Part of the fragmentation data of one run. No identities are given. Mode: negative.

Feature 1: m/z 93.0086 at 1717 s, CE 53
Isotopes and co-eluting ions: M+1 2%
strong, 25-60%: [65.9988]
very strong, >60%: [65.0146, 93.0103]

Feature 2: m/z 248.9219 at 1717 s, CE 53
medium, 5-25%: [59.0598, 69.0953, 73.0983, 86.1066, 115.9222, 136.9126, 171.8149, 179.0881]
strong, 25-60%: [61.9883]
very strong, >60%: [99.9268]

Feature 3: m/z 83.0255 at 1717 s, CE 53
medium, 5-25%: [58.8081]
very strong, >60%: [83.0256]

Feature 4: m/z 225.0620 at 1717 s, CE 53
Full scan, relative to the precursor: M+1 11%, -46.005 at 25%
strong, 25-60%: [87.9262, 103.9219, 104.9293]
very strong, >60%: [61.9883]

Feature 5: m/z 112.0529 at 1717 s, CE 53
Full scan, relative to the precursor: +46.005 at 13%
medium, 5-25%: [58.9755]
strong, 25-60%: [91.9898, 91.9947]
very strong, >60%: [112.0530]

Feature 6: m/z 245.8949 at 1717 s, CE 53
very strong, >60%: [61.9884]

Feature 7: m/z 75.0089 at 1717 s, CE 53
medium, 5-25%: [52.5167, 54.3939, 63.1608, 66.1122]
very strong, >60%: [75.0090]

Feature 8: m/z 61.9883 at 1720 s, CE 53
very strong, >60%: [61.9884]

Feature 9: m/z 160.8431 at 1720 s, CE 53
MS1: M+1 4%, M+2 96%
weak, <5%: [52.9243, 108.1034, 111.1305]
very strong, >60%: [160.8434]

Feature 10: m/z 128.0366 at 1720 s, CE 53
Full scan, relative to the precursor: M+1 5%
medium, 5-25%: [51.0505, 57.0489, 117.9298]
very strong, >60%: [128.0369]

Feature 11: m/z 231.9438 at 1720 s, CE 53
weak, <5%: [91.9921, 150.8803, 200.9149]
medium, 5-25%: [99.9269]
very strong, >60%: [61.9884]

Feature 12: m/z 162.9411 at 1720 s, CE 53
weak, <5%: [55.0260, 137.1818]
very strong, >60%: [61.9883]

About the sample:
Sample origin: Mus musculus
Acquired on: Thermo Q Exactive Orbitrap
Material: duodenum intestinal content
Run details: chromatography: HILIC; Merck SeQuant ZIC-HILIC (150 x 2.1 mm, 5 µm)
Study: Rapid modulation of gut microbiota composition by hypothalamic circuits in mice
